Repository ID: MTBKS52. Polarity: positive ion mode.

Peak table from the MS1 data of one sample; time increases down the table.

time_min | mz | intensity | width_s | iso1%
0.03 | 241.887 | 1.3e1 | 4 | -
0.08 | 171.152 | 3.2e0 | 3 | -
0.08 | 142.959 | 1.3e1 | 4 | -
0.09 | 140.962 | 5.2e0 | 4 | -
0.14 | 158.002 | 9.1e0 | 5 | -
0.14 | 182.962 | 8.1e0 | 5 | -
0.15 | 187.953 | 3.0e0 | 5 | -
0.16 | 184.988 | 7.1e0 | 4 | -
0.16 | 149.953 | 6.1e0 | 3 | -
0.16 | 157.041 | 3.0e0 | 4 | -
0.19 | 258.895 | 1.4e1 | 4 | -
0.20 | 186.962 | 2.1e1 | 5 | -
0.20 | 117.937 | 1.4e1 | 5 | -
0.20 | 154.966 | 6.1e0 | 5 | -
0.20 | 153.955 | 2.0e0 | 3 | -
0.21 | 143.961 | 2.1e1 | 4 | -
0.21 | 114.971 | 1.5e1 | 9 | -
0.21 | 297.099 | 3.0e0 | 4 | -
0.23 | 111.969 | 5.1e0 | 4 | -
0.24 | 142.968 | 1.0e1 | 3 | -
0.25 | 158.006 | 1.0e1 | 4 | -
0.25 | 102.090 | 7.2e0 | 8 | -
0.26 | 235.855 | 3.0e0 | 3 | -
0.27 | 128.953 | 3.5e1 | 21 | -
0.28 | 130.012 | 5.1e0 | 3 | -
0.28 | 263.864 | 3.0e0 | 4 | -
0.30 | 304.888 | 3.0e0 | 7 | -
0.31 | 102.012 | 9.1e0 | 4 | -
0.32 | 114.967 | 9.1e0 | 6 | -
0.32 | 131.980 | 5.1e0 | 5 | -
0.36 | 186.963 | 2.4e1 | 4 | -
0.37 | 126.958 | 6.1e0 | 6 | -
0.38 | 135.940 | 9.1e0 | 4 | -
0.38 | 236.942 | 6.1e0 | 3 | -
0.39 | 140.981 | 6.8e0 | 4 | -
0.40 | 142.964 | 1.1e1 | 3 | -
0.41 | 118.944 | 7.1e0 | 6 | -
0.41 | 297.077 | 4.1e0 | 5 | -
0.41 | 159.966 | 1.2e1 | 3 | -
0.41 | 453.786 | 4.1e0 | 4 | -
0.43 | 117.938 | 1.7e1 | 5 | -
0.43 | 158.003 | 1.1e1 | 7 | -
0.43 | 101.967 | 6.1e0 | 4 | -
0.44 | 145.928 | 1.9e1 | 5 | -
0.44 | 111.972 | 7.1e0 | 2 | -
0.44 | 208.943 | 5.1e0 | 3 | -
0.44 | 100.505 | 3.0e0 | 4 | -
0.46 | 102.091 | 1.1e1 | 4 | -
0.46 | 128.950 | 3.2e1 | 5 | -
0.46 | 107.954 | 8.1e0 | 10 | -
0.50 | 131.965 | 5.3e0 | 7 | -
0.51 | 117.934 | 1.4e1 | 8 | -
0.51 | 118.948 | 8.1e0 | 2 | -
0.53 | 140.959 | 8.1e0 | 4 | -
0.54 | 115.965 | 3.0e0 | 5 | -
0.55 | 128.955 | 3.3e1 | 12 | -
0.55 | 158.010 | 6.5e0 | 6 | -
0.56 | 100.926 | 3.0e0 | 4 | -
0.57 | 142.970 | 1.3e1 | 6 | -
0.57 | 114.972 | 9.7e0 | 3 | -
0.60 | 102.090 | 6.1e0 | 6 | -
0.62 | 258.888 | 1.3e1 | 4 | -
0.62 | 128.031 | 3.0e0 | 3 | -
0.63 | 186.958 | 2.6e1 | 7 | -
0.69 | 203.926 | 9.1e0 | 2 | -
0.70 | 613.873 | 3.2e1 | 4 | -
0.70 | 500.894 | 2.0e1 | 3 | -
0.70 | 171.062 | 5.1e0 | 3 | -
0.71 | 133.001 | 3.2e1 | 3 | -
0.71 | 123.042 | 3.1e1 | 4 | -
0.71 | 149.954 | 2.8e1 | 3 | -
0.71 | 557.855 | 2.6e1 | 3 | -
0.71 | 498.909 | 2.4e1 | 4 | -
0.71 | 105.005 | 2.0e1 | 4 | -
0.71 | 110.265 | 1.7e1 | 3 | -
0.71 | 584.891 | 1.5e1 | 3 | -
0.72 | 451.913 | 2.7e1 | 3 | -
0.72 | 442.884 | 2.6e1 | 3 | -
0.72 | 115.990 | 2.3e1 | 3 | -
0.72 | 170.072 | 2.1e1 | 4 | -
0.72 | 156.020 | 1.7e1 | 4 | -
0.73 | 263.939 | 3.2e1 | 4 | -
0.73 | 152.040 | 3.1e1 | 3 | -
0.73 | 153.038 | 2.1e1 | 3 | -
0.79 | 1312.416 | 2.9e1 | 4 | -
0.85 | 176.887 | 2.4e1 | 4 | -
0.86 | 199.046 | 2.4e1 | 3 | -
0.86 | 130.963 | 1.1e1 | 3 | -
0.92 | 264.028 | 3.3e1 | 3 | -
0.93 | 115.040 | 2.2e1 | 3 | -
0.94 | 883.758 | 3.0e1 | 3 | -
0.94 | 106.051 | 1.1e1 | 6 | -
0.96 | 184.070 | 1.9e1 | 4 | -
0.96 | 264.025 | 3.1e1 | 4 | -
0.96 | 133.057 | 1.7e1 | 3 | -
0.96 | 806.195 | 1.0e1 | 4 | -
0.98 | 499.116 | 3.4e1 | 5 | -
0.99 | 157.010 | 3.0e1 | 4 | -
0.99 | 397.047 | 2.3e1 | 4 | -
1.00 | 494.019 | 1.8e1 | 6 | -
1.01 | 368.009 | 1.7e1 | 6 | -
1.01 | 337.084 | 8.1e0 | 2 | -
1.01 | 101.023 | 5.1e0 | 6 | -
1.01 | 265.016 | 2.4e1 | 5 | -
1.01 | 531.065 | 2.3e1 | 7 | -
1.04 | 322.085 | 1.8e1 | 6 | -
1.04 | 229.970 | 1.0e1 | 4 | -
1.04 | 378.017 | 6.1e0 | 4 | -
1.05 | 322.978 | 2.2e1 | 5 | -
1.07 | 141.958 | 1.5e1 | 4 | -
1.07 | 494.007 | 1.0e1 | 6 | -
1.07 | 277.034 | 3.5e1 | 5 | -
1.07 | 147.078 | 1.9e1 | 3 | -
1.08 | 286.924 | 1.4e1 | 4 | -
1.08 | 174.898 | 3.0e0 | 4 | -
1.09 | 157.015 | 3.0e1 | 10 | -
1.10 | 325.124 | 5.1e0 | 4 | -
1.11 | 205.953 | 3.2e1 | 5 | -
1.11 | 229.975 | 1.9e1 | 4 | -
1.11 | 495.018 | 1.6e1 | 4 | -
1.11 | 102.095 | 8.1e0 | 4 | -
1.11 | 152.062 | 5.1e0 | 4 | -
1.11 | 116.039 | 4.1e0 | 5 | -
1.11 | 179.076 | 3.0e0 | 6 | -
1.12 | 127.034 | 1.2e1 | 4 | -
1.12 | 276.116 | 1.2e1 | 6 | -
1.12 | 142.952 | 3.0e0 | 5 | -
1.12 | 321.965 | 2.4e1 | 3 | -
1.12 | 128.958 | 1.5e1 | 4 | -
1.12 | 131.057 | 5.1e0 | 3 | -
1.12 | 101.045 | 4.1e0 | 7 | -
1.13 | 139.033 | 1.4e1 | 3 | -
1.13 | 143.042 | 8.1e0 | 8 | -
1.14 | 362.996 | 2.1e1 | 5 | -
1.14 | 147.073 | 1.3e1 | 5 | -
1.14 | 468.007 | 3.0e0 | 4 | -
1.15 | 325.048 | 3.2e1 | 7 | -
1.15 | 348.063 | 1.6e1 | 6 | -
1.15 | 203.053 | 5.1e0 | 4 | -
1.15 | 551.855 | 3.0e0 | 4 | -
1.16 | 396.030 | 1.6e1 | 3 | -
1.18 | 486.058 | 5.1e0 | 8 | -
1.18 | 184.081 | 4.1e0 | 4 | -
1.18 | 130.972 | 2.5e1 | 3 | -
1.18 | 116.067 | 6.1e0 | 5 | -
1.19 | 145.053 | 5.1e0 | 4 | -
1.20 | 322.088 | 1.5e1 | 4 | -
1.21 | 305.134 | 3.0e0 | 3 | -
1.22 | 432.039 | 3.0e0 | 4 | -
1.23 | 158.003 | 6.9e0 | 3 | -
1.23 | 186.953 | 5.1e0 | 4 | -
1.23 | 133.055 | 3.0e0 | 4 | -
1.23 | 111.020 | 4.1e0 | 2 | -
1.23 | 613.882 | 2.0e0 | 3 | -
1.24 | 277.105 | 3.3e1 | 5 | -
1.25 | 101.048 | 6.1e0 | 2 | -
1.27 | 152.059 | 2.2e1 | 3 | -
1.27 | 113.966 | 2.1e1 | 27 | -
1.27 | 101.025 | 7.7e0 | 6 | -
1.28 | 217.952 | 1.3e1 | 4 | -
1.28 | 382.100 | 1.3e1 | 4 | -
1.28 | 127.035 | 9.1e0 | 4 | -
1.28 | 271.987 | 4.1e0 | 3 | -
1.29 | 128.953 | 1.4e1 | 4 | -
1.29 | 460.211 | 8.1e0 | 5 | -
1.30 | 308.087 | 1.9e1 | 4 | -
1.30 | 115.040 | 1.3e1 | 3 | -
1.30 | 172.064 | 8.1e0 | 4 | -
1.30 | 142.960 | 5.1e0 | 4 | -
1.31 | 143.037 | 1.3e1 | 9 | -
1.31 | 115.968 | 5.1e0 | 6 | -
1.31 | 140.954 | 4.1e0 | 5 | -
1.31 | 380.046 | 3.0e0 | 4 | -
1.32 | 350.081 | 1.9e1 | 3 | -
1.33 | 124.043 | 2.2e1 | 4 | -
1.33 | 130.049 | 1.7e1 | 5 | -
1.33 | 145.955 | 1.3e1 | 6 | -
1.33 | 159.960 | 4.1e0 | 5 | -
1.33 | 335.075 | 3.0e0 | 5 | -
1.34 | 113.022 | 1.5e1 | 2 | -
1.34 | 111.023 | 7.1e0 | 8 | -
1.34 | 189.041 | 1.5e1 | 6 | -
1.35 | 263.023 | 1.5e1 | 5 | -
1.35 | 494.008 | 4.1e0 | 6 | -
1.36 | 130.971 | 2.0e1 | 4 | -
1.36 | 115.036 | 9.1e0 | 5 | -
1.37 | 167.972 | 4.1e0 | 4 | -
1.38 | 117.941 | 8.1e0 | 4 | -
1.38 | 361.933 | 5.1e0 | 3 | -
1.39 | 193.926 | 8.1e0 | 5 | -
1.39 | 469.960 | 5.8e0 | 5 | -
1.39 | 213.008 | 3.0e0 | 5 | -
1.40 | 138.055 | 4.1e0 | 5 | -
1.40 | 130.966 | 1.8e1 | 5 | -
1.40 | 157.017 | 1.3e1 | 8 | -
1.40 | 244.986 | 8.1e0 | 4 | -
1.40 | 127.040 | 7.1e0 | 5 | -
1.42 | 277.035 | 1.9e1 | 3 | -
1.42 | 435.974 | 1.1e1 | 3 | -
1.42 | 145.014 | 9.1e0 | 5 | -
1.42 | 131.947 | 6.1e0 | 4 | -
1.42 | 197.975 | 3.0e0 | 3 | -
1.43 | 104.058 | 3.2e1 | 3 | -
1.44 | 465.969 | 1.2e1 | 4 | -
1.44 | 129.962 | 4.1e0 | 6 | -
1.44 | 101.018 | 4.1e0 | 4 | -
1.44 | 110.015 | 3.0e0 | 3 | -
1.45 | 158.962 | 3.6e1 | 19 | -
1.45 | 118.084 | 8.1e0 | 5 | -
1.45 | 142.025 | 3.6e0 | 3 | -
1.47 | 187.022 | 9.1e0 | 5 | -
1.47 | 102.090 | 7.8e0 | 5 | -
1.47 | 115.041 | 6.1e0 | 3 | -
1.47 | 147.072 | 5.1e0 | 6 | -
1.48 | 141.020 | 3.2e1 | 5 | -
1.48 | 152.058 | 5.1e0 | 4 | -
1.49 | 141.023 | 2.3e1 | 5 | -
1.50 | 263.960 | 3.4e1 | 7 | -
1.50 | 289.984 | 1.4e1 | 5 | -
1.50 | 422.999 | 5.1e0 | 3 | -
1.51 | 175.028 | 2.3e1 | 6 | -
1.51 | 116.072 | 8.1e0 | 7 | -
1.51 | 261.058 | 1.2e1 | 3 | -
1.51 | 130.019 | 1.0e1 | 6 | -
1.51 | 159.961 | 3.0e0 | 5 | -
1.53 | 322.086 | 2.7e1 | 7 | -
1.53 | 238.089 | 3.0e0 | 5 | -
1.54 | 115.038 | 7.1e0 | 4 | -
1.55 | 348.071 | 2.1e1 | 3 | -
1.55 | 307.081 | 5.1e0 | 5 | -
1.55 | 154.990 | 3.2e0 | 6 | -
1.56 | 113.967 | 2.6e1 | 6 | -
1.56 | 150.076 | 3.0e0 | 4 | -
1.56 | 179.071 | 3.0e0 | 5 | -
1.57 | 104.105 | 1.3e1 | 4 | -
1.57 | 404.893 | 2.0e0 | 4 | -
1.58 | 130.053 | 3.3e1 | 9 | -
1.58 | 102.093 | 8.1e0 | 3 | -
1.61 | 187.105 | 5.1e0 | 3 | -
1.62 | 330.935 | 2.0e0 | 5 | -
1.62 | 128.954 | 2.3e1 | 3 | -
1.63 | 152.062 | 6.1e0 | 4 | -
1.63 | 241.899 | 5.1e0 | 5 | -
1.63 | 243.963 | 2.0e0 | 3 | -
1.66 | 130.971 | 2.7e1 | 10 | -
1.66 | 297.085 | 5.1e0 | 5 | -
1.66 | 115.040 | 3.0e0 | 3 | -
1.66 | 128.032 | 3.0e0 | 5 | -
1.66 | 237.943 | 2.0e0 | 5 | -
1.67 | 170.084 | 1.8e1 | 7 | -
1.67 | 215.033 | 3.0e0 | 3 | -
1.67 | 101.965 | 3.0e0 | 4 | -
1.68 | 201.961 | 9.1e0 | 6 | -
1.68 | 182.968 | 5.1e0 | 4 | -
1.69 | 391.308 | 3.0e0 | 6 | -
1.69 | 101.937 | 2.0e0 | 3 | -
1.72 | 130.970 | 2.8e1 | 7 | -
1.72 | 113.963 | 1.9e1 | 7 | -
1.72 | 143.040 | 6.1e0 | 8 | -
1.72 | 166.061 | 3.3e1 | 5 | -
1.72 | 145.929 | 1.0e1 | 3 | -
1.73 | 115.965 | 6.1e0 | 7 | -
1.74 | 113.968 | 2.1e1 | 6 | -
1.74 | 643.163 | 1.6e1 | 4 | -
1.74 | 148.058 | 4.1e0 | 3 | -
1.74 | 112.972 | 3.0e0 | 4 | -
1.74 | 105.939 | 3.0e0 | 4 | -
1.74 | 171.038 | 2.0e0 | 4 | -
1.75 | 124.050 | 2.3e1 | 7 | -
1.75 | 111.034 | 3.0e0 | 4 | -
1.76 | 143.959 | 2.3e1 | 8 | -
1.78 | 114.978 | 8.7e0 | 5 | -
1.78 | 241.892 | 4.1e0 | 5 | -
1.78 | 172.058 | 5.1e0 | 4 | -
1.79 | 128.956 | 3.4e1 | 6 | -
1.79 | 117.941 | 7.1e0 | 5 | -
1.80 | 323.593 | 1.6e1 | 4 | -
1.80 | 516.134 | 7.1e0 | 3 | -
1.80 | 139.035 | 6.1e0 | 2 | -
1.81 | 385.096 | 3.3e1 | 6 | -
1.81 | 113.966 | 2.1e1 | 3 | -
1.82 | 538.128 | 2.6e1 | 5 | -
1.82 | 128.952 | 1.9e1 | 4 | -
1.82 | 102.089 | 6.4e0 | 5 | -
1.83 | 169.017 | 8.1e0 | 3 | -
1.87 | 119.049 | 2.5e1 | 3 | -
1.87 | 102.096 | 8.1e0 | 7 | -
1.89 | 189.959 | 3.0e1 | 3 | -
1.89 | 269.166 | 2.4e1 | 2 | -
1.89 | 361.001 | 1.2e1 | 6 | -
1.90 | 152.062 | 2.0e1 | 2 | -
1.90 | 195.036 | 3.0e0 | 4 | -
1.91 | 241.160 | 2.6e1 | 8 | -
1.91 | 145.930 | 1.0e1 | 12 | -
1.92 | 428.004 | 2.0e0 | 3 | -
1.93 | 205.033 | 2.7e1 | 7 | -
1.93 | 130.967 | 2.6e1 | 11 | -
1.93 | 159.027 | 1.0e1 | 5 | -
1.94 | 169.011 | 1.7e1 | 4 | -
1.94 | 141.965 | 3.5e1 | 4 | -
1.94 | 116.072 | 6.1e0 | 4 | -
1.95 | 139.007 | 4.0e0 | 5 | -
1.96 | 260.170 | 2.2e1 | 4 | -
1.96 | 186.957 | 1.5e1 | 5 | -
1.96 | 139.024 | 9.6e0 | 4 | -
1.96 | 111.020 | 8.1e0 | 8 | -
1.96 | 114.972 | 5.1e0 | 5 | -
1.97 | 463.253 | 5.1e0 | 3 | -
1.98 | 117.936 | 9.1e0 | 4 | -
1.98 | 156.964 | 4.9e0 | 6 | -
1.99 | 335.072 | 2.0e0 | 4 | -
1.99 | 448.177 | 2.0e0 | 5 | -
2.00 | 182.083 | 4.1e0 | 4 | -
2.00 | 110.021 | 3.0e0 | 4 | -
2.01 | 322.082 | 9.1e0 | 6 | -
2.02 | 223.069 | 5.1e0 | 6 | -
2.02 | 149.025 | 4.1e0 | 4 | -
2.03 | 233.153 | 2.6e1 | 3 | -
2.06 | 107.062 | 2.0e0 | 6 | -
2.07 | 307.582 | 4.1e0 | 5 | -
2.08 | 111.023 | 1.3e1 | 8 | -
2.09 | 112.955 | 5.1e0 | 4 | -
2.09 | 275.876 | 2.0e0 | 4 | -
2.11 | 230.171 | 3.0e0 | 4 | -
2.11 | 154.997 | 7.1e0 | 3 | -
2.12 | 115.974 | 7.1e0 | 5 | -
2.12 | 112.961 | 6.1e0 | 5 | -
2.12 | 126.955 | 4.1e0 | 8 | -
2.12 | 284.142 | 4.1e0 | 3 | -
2.12 | 117.929 | 3.0e0 | 6 | -
2.13 | 100.511 | 8.1e0 | 6 | -
2.13 | 137.060 | 3.0e0 | 7 | -
2.14 | 158.002 | 1.1e1 | 5 | -
2.15 | 307.088 | 1.2e1 | 6 | -
2.15 | 241.893 | 5.1e0 | 4 | -
2.16 | 126.955 | 4.1e0 | 8 | -
2.16 | 145.931 | 1.6e1 | 4 | -
2.16 | 112.017 | 5.1e0 | 4 | -
2.16 | 142.963 | 5.1e0 | 5 | -
2.16 | 375.207 | 4.1e0 | 6 | -
2.17 | 186.958 | 2.4e1 | 4 | -
2.17 | 102.016 | 5.1e0 | 5 | -
2.18 | 128.954 | 3.6e1 | 21 | -
2.18 | 115.964 | 8.5e0 | 6 | -
2.18 | 140.963 | 4.1e0 | 5 | -
2.19 | 568.145 | 1.3e1 | 3 | -
2.19 | 132.102 | 1.1e1 | 4 | -
2.19 | 143.961 | 8.1e0 | 6 | -
2.20 | 114.972 | 1.0e1 | 5 | -
2.21 | 130.012 | 7.1e0 | 6 | -
2.22 | 186.961 | 2.7e1 | 11 | -
2.22 | 208.956 | 4.1e0 | 4 | -
2.22 | 150.056 | 1.8e1 | 2 | -
2.22 | 117.936 | 8.1e0 | 6 | -
2.24 | 159.969 | 8.1e0 | 7 | -
2.26 | 111.023 | 1.4e1 | 3 | -
2.26 | 114.968 | 9.9e0 | 4 | -
2.26 | 178.131 | 2.0e0 | 5 | -
2.27 | 206.105 | 9.1e0 | 3 | -
2.28 | 124.966 | 3.2e0 | 4 | -
2.29 | 102.092 | 9.1e0 | 6 | -
2.29 | 156.972 | 7.1e0 | 4 | -
2.29 | 166.093 | 6.1e0 | 5 | -
2.30 | 126.953 | 3.0e0 | 4 | -
2.31 | 128.951 | 3.4e1 | 6 | -
2.31 | 114.975 | 1.1e1 | 6 | -
2.31 | 374.203 | 6.9e0 | 3 | -
2.31 | 100.510 | 6.1e0 | 14 | -
2.33 | 111.978 | 9.1e0 | 6 | -
2.33 | 297.109 | 5.1e0 | 2 | -
2.33 | 460.155 | 3.0e0 | 5 | -
2.33 | 111.022 | 1.7e1 | 11 | -
2.33 | 154.999 | 9.1e0 | 4 | -
2.33 | 305.989 | 4.1e0 | 3 | -
2.33 | 440.210 | 3.0e0 | 4 | -
2.35 | 130.014 | 7.3e0 | 5 | -
2.36 | 158.004 | 1.7e1 | 6 | -
2.37 | 120.083 | 6.1e0 | 5 | -
2.38 | 309.072 | 2.0e0 | 5 | -
2.39 | 217.156 | 2.8e1 | 2 | -
2.39 | 115.966 | 9.1e0 | 7 | -
2.39 | 110.018 | 7.1e0 | 3 | -
2.42 | 640.186 | 2.0e0 | 6 | -
2.44 | 147.964 | 2.0e0 | 4 | -
2.44 | 102.089 | 7.1e0 | 4 | -
2.44 | 151.041 | 4.2e0 | 3 | -
2.44 | 187.975 | 2.0e0 | 3 | -
2.44 | 438.190 | 2.0e0 | 4 | -
2.45 | 115.971 | 7.4e0 | 4 | -
2.45 | 230.108 | 5.1e0 | 4 | -
2.45 | 102.031 | 3.3e0 | 3 | -
2.47 | 117.936 | 7.1e0 | 4 | -
2.47 | 139.990 | 5.1e0 | 4 | -
2.48 | 112.019 | 8.1e0 | 4 | -
2.48 | 171.994 | 5.3e0 | 3 | -
2.49 | 149.953 | 7.1e0 | 3 | -
2.49 | 182.088 | 2.0e0 | 3 | -
2.49 | 101.043 | 3.0e0 | 5 | -
2.49 | 137.965 | 3.0e0 | 3 | -
2.50 | 115.966 | 6.1e0 | 3 | -
